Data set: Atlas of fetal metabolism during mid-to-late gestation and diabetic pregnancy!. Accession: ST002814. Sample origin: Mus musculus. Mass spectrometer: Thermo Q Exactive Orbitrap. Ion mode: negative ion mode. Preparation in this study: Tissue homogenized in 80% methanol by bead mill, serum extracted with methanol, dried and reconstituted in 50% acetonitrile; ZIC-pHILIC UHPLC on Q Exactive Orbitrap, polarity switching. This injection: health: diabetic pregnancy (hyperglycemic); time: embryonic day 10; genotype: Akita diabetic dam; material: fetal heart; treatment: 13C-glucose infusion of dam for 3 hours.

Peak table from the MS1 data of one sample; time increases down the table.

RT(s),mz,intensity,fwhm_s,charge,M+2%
967,856.673,2.2e5,16,-,-
967,359.870,2.1e5,20,-,-
967,469.823,1.3e5,13,-,-
967,203.929,1.1e5,27,-,-
967,309.893,1.0e5,23,-,-
967,244.948,9.1e4,23,-,-
967,185.036,7.6e4,36,-,-
967,272.901,5.5e4,20,-,-
970,644.744,3.2e5,20,-,-
970,410.834,3.1e5,24,-,-
970,266.914,3.1e5,27,-,-
970,424.829,3.0e5,38,1,-
970,434.813,2.7e5,20,-,-
970,101.012,2.0e5,49,-,-
970,766.682,1.7e5,13,-,-
970,269.901,1.4e5,27,-,-
970,474.806,1.1e5,17,-,-
970,116.942,1.0e5,24,-,-
970,309.872,9.4e4,20,-,-
970,622.762,8.8e4,20,-,-
970,350.895,8.1e4,17,-,-
970,138.983,7.8e4,20,-,-
970,182.997,7.1e4,37,-,-
970,116.992,6.7e4,20,-,-
970,160.964,6.7e4,44,-,-
970,181.947,6.3e4,27,-,-
970,284.898,6.3e4,17,-,-
970,481.808,6.2e4,17,-,-
970,978.610,5.8e4,34,-,-
970,591.762,4.9e4,34,-,-
974,388.852,3.6e5,24,-,-
974,253.906,3.1e5,23,-,-
974,554.753,2.8e5,38,-,-
974,488.782,2.7e5,24,-,-
974,368.841,2.6e5,20,-,-
974,244.931,2.4e5,27,-,-
974,344.862,2.4e5,17,-,-
974,306.867,2.1e5,20,-,-
974,158.949,1.9e5,27,-,-
974,660.718,1.7e5,38,1,-
974,204.923,1.6e5,20,-,-
974,472.833,1.4e5,17,-,-
974,594.746,1.2e5,27,-,-
974,872.647,1.2e5,34,-,-
974,163.936,1.2e5,27,-,-
974,782.656,1.1e5,38,-,-
974,116.962,9.9e4,27,-,-
974,888.620,9.3e4,34,-,-
974,391.842,9.0e4,38,-,-
974,375.844,8.7e4,24,-,-
974,180.951,7.6e4,24,-,-
974,652.731,7.6e4,34,-,-
974,485.798,6.9e4,34,-,-
974,619.744,6.7e4,31,-,-
974,638.736,6.3e4,38,-,-
974,204.872,6.2e4,17,-,-
974,534.770,5.9e4,21,-,-
974,98.947,5.0e4,14,-,-
974,611.757,4.4e4,31,-,-
977,216.915,3.7e5,24,-,-
977,74.967,2.9e5,27,-,-
977,200.903,2.8e5,24,-,-
977,260.905,2.4e5,24,-,-
977,404.826,2.3e5,20,-,-
977,464.763,2.2e5,17,-,-
977,426.808,2.2e5,20,-,-
977,532.771,2.1e5,24,-,-
977,344.823,2.1e5,17,-,-
977,238.897,2.0e5,20,-,-
977,156.913,2.0e5,21,-,-
977,269.880,1.9e5,20,-,-
977,138.958,1.7e5,24,-,-
977,278.852,1.5e5,17,-,-
977,238.859,1.5e5,17,-,-
977,100.981,1.4e5,24,-,-
977,172.925,1.4e5,21,-,-
977,440.802,1.3e5,38,-,-
977,398.792,1.3e5,17,-,-
977,384.816,1.3e5,20,-,-
977,570.727,1.2e5,21,-,-
977,298.861,1.2e5,13,-,-
977,115.974,1.1e5,20,-,-
977,379.833,1.1e5,24,-,-
977,203.908,1.1e5,17,-,-
977,322.841,9.7e4,17,-,-
977,548.746,9.6e4,21,-,-
977,97.983,8.6e4,21,-,-
977,676.692,8.1e4,38,-,-
977,504.756,7.8e4,21,-,-
977,904.595,7.6e4,34,-,-
977,216.931,7.2e4,27,-,-
977,420.799,7.1e4,13,-,-
977,488.808,6.9e4,17,-,-
977,798.630,6.7e4,38,-,-
977,493.784,6.4e4,38,-,-
977,360.836,6.0e4,17,-,-
977,466.761,5.9e4,13,-,-
977,510.790,5.7e4,14,-,-
977,159.006,5.7e4,28,-,-
977,262.904,5.7e4,13,-,-
